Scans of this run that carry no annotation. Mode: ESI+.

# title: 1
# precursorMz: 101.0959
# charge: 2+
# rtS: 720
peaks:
53.0026; 66 / 53.0389; 11 /
55.0545; 252 / 57.0701; 1000 /
59.0494; 44 / 59.0606; 159 /
60.0446; 37

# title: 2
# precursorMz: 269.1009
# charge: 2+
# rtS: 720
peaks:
55.0181; 14 / 57.0337; 24 /
73.0284; 15 / 85.0283; 16 /
86.0316; 10 / 115.0389; 13 /
116.0423; 10 / 133.0494; 16 /
134.0529; 11 / 136.0618; 1000 /
137.0590; 292 / 137.0650; 925 /
139.0025; 13

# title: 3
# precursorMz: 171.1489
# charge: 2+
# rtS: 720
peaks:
55.0545; 49 / 58.0654; 36 /
59.0606; 17 / 68.0496; 15 /
70.0652; 38 / 71.0684; 26 /
72.0444; 538 / 72.0808; 99 /
83.0854; 150 / 89.0709; 790 /
100.1121; 17 / 111.0916; 114 /
112.0949; 290 / 114.1276; 24 /
126.1277; 76 / 135.0634; 17 /
153.0738; 157 / 153.1386; 15 /
171.1491; 1000

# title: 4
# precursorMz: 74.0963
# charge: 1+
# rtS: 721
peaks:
74.0600; 6 / 74.0964; 1000

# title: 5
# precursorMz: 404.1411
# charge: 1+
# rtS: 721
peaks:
129.0182; 16 / 136.0618; 1000 /
268.1035; 68

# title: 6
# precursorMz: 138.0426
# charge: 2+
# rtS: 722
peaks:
95.0433; 30 / 111.0382; 42 /
120.0386; 41 / 138.0430; 1000

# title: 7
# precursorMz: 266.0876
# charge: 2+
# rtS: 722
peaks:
73.0284; 14 / 103.0389; 22 /
131.0339; 16 / 136.0618; 1000 /
148.0617; 28 / 164.0565; 19 /
166.0723; 13 / 176.0566; 12 /
192.0515; 53 / 248.0774; 25 /
266.0879; 213

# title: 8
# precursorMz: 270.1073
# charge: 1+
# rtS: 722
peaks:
57.0337; 15 / 85.0283; 11 /
136.0618; 1000 / 137.0589; 108 /
137.0651; 340 / 138.0622; 101 /
138.0684; 130 / 270.1088; 35

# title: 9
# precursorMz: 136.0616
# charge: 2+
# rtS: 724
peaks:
119.0353; 12 / 136.0618; 1000

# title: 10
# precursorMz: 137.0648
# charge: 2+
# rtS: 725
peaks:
94.0399; 687 / 110.0348; 1000 /
119.0351; 845

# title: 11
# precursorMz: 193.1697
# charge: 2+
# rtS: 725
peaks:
70.0651; 13 / 72.0807; 22 /
91.0542; 13 / 96.0807; 14 /
108.0807; 59 / 109.0886; 11 /
110.0964; 10 / 122.0964; 46 /
123.1041; 12 / 124.1120; 11 /
136.1121; 18 / 148.1119; 37 /
150.1277; 888 / 152.1433; 1000 /
176.1434; 17 / 193.1699; 232

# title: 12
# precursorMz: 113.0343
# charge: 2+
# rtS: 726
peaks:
70.0288; 284 / 70.0652; 26 /
95.0239; 24 / 95.0603; 15 /
96.0079; 170 / 96.0807; 13 /
113.0344; 1000

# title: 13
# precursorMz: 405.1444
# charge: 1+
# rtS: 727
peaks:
57.0701; 17 / 58.0653; 14 /
71.0855; 25 / 80.9478; 36 /
87.9769; 184 / 129.0182; 22 /
136.0618; 1000 / 137.0588; 132 /
137.0651; 410 / 149.0235; 16 /
246.0345; 20 / 268.1034; 36 /
269.1075; 57 / 289.0400; 61

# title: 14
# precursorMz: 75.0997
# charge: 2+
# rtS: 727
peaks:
74.9309; 7 / 75.0634; 5 /
75.0998; 1000

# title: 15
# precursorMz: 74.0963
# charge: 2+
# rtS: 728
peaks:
74.0964; 1000

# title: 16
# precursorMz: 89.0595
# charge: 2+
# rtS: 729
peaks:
50.5022; 23 / 51.2284; 25 /
52.0449; 23 / 53.0663; 24 /
56.1709; 24 / 59.4984; 23 /
64.5441; 33 / 71.0685; 49 /
72.0444; 39 / 72.0807; 183 /
74.9976; 37 / 81.7125; 32 /
87.0039; 179 / 89.0596; 1000 /
107.9529; 29

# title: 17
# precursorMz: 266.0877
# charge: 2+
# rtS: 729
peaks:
73.0284; 14 / 103.0389; 22 /
131.0338; 16 / 136.0617; 1000 /
148.0617; 31 / 164.0565; 25 /
166.0723; 12 / 176.0565; 14 /
192.0514; 53 / 248.0773; 26 /
266.0878; 248

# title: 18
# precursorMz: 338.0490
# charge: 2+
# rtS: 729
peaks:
55.1540; 120 / 58.0653; 198 /
59.0493; 154 / 59.0607; 123 /
61.9529; 109 / 71.0371; 527 /
83.0491; 150 / 91.6223; 116 /
111.0917; 232 / 114.0374; 458 /
138.1277; 126 / 154.0863; 154 /
155.0896; 215 / 160.0426; 1000 /
177.0438; 117 / 177.4848; 122 /
182.0814; 652 / 183.0848; 458 /
192.0556; 136 / 202.3508; 121 /
220.1119; 131 / 256.2638; 143

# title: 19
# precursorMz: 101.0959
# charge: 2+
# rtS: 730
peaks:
53.0025; 59 / 55.0545; 249 /
57.0701; 1000 / 58.0654; 17 /
59.0494; 40 / 59.0606; 95 /
60.0446; 32 / 84.0807; 11

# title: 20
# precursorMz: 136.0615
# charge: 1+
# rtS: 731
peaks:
119.0351; 16 / 136.0617; 1000

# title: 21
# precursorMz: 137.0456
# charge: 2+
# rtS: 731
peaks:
94.0399; 8 / 110.0348; 16 /
119.0351; 14 / 137.0457; 1000

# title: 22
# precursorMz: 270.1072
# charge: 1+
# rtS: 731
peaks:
57.0337; 16 / 85.0283; 11 /
135.0535; 12 / 136.0617; 1000 /
137.0588; 114 / 137.0650; 337 /
138.0621; 101 / 138.0684; 127 /
270.1085; 38

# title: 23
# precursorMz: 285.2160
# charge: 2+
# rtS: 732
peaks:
55.0544; 18 / 58.0654; 1000 /
71.0491; 26 / 81.0698; 37 /
82.0650; 60 / 83.0854; 19 /
84.0807; 25 / 98.0964; 86 /
100.0757; 16 / 110.0964; 128 /
111.0916; 15 / 112.1120; 55 /
136.0617; 199 / 137.0589; 52 /
137.0651; 177 / 140.1433; 922 /
167.1543; 18 / 168.1381; 103 /
169.1335; 35 / 225.1960; 17 /
267.0917; 80 / 285.2173; 58

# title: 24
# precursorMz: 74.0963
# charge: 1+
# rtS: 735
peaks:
74.0600; 7 / 74.0964; 1000

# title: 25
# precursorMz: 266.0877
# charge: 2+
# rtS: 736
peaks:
73.0284; 15 / 103.0389; 24 /
131.0338; 18 / 136.0618; 1000 /
148.0617; 36 / 164.0566; 22 /
166.0723; 12 / 176.0566; 14 /
192.0515; 57 / 248.0773; 29 /
266.0878; 229

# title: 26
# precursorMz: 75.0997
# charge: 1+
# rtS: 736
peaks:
74.9309; 15 / 75.0634; 7 /
75.0998; 1000

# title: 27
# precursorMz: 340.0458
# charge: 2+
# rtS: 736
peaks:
58.0653; 622 / 58.5798; 378 /
59.2832; 379 / 59.9155; 390 /
66.2971; 391 / 69.7558; 381 /
71.0370; 847 / 73.0341; 540 /
83.3362; 395 / 86.0685; 436 /
90.2175; 395 / 91.6228; 814 /
95.0856; 417 / 109.5327; 447 /
112.0506; 1000 / 113.0538; 459 /
114.0662; 994 / 124.3579; 445 /
132.1898; 454 / 141.1514; 613 /
182.4484; 492 / 244.5075; 475

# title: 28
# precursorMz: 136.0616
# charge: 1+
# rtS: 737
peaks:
119.0352; 16 / 136.0618; 1000

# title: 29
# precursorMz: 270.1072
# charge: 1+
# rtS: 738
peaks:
57.0338; 16 / 85.0284; 12 /
135.0534; 12 / 136.0618; 1000 /
137.0589; 98 / 137.0651; 325 /
138.0621; 103 / 138.0684; 121 /
270.1086; 38

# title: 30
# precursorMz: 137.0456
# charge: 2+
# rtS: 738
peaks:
94.0399; 10 / 110.0348; 15 /
119.0353; 13 / 120.0383; 8 /
137.0458; 1000

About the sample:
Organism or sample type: Mus musculus
Acquired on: Thermo Exactive Plus Orbitrap
Sample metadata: material: bone marrow-derived macrophages; treatment: cystine starvation; genotype: wild type; time: 9 h; method: HILIC, positive mode; chromatography: HILIC; XBridge BEH Amide (150 x 2.1mm, 2.5um)
Title: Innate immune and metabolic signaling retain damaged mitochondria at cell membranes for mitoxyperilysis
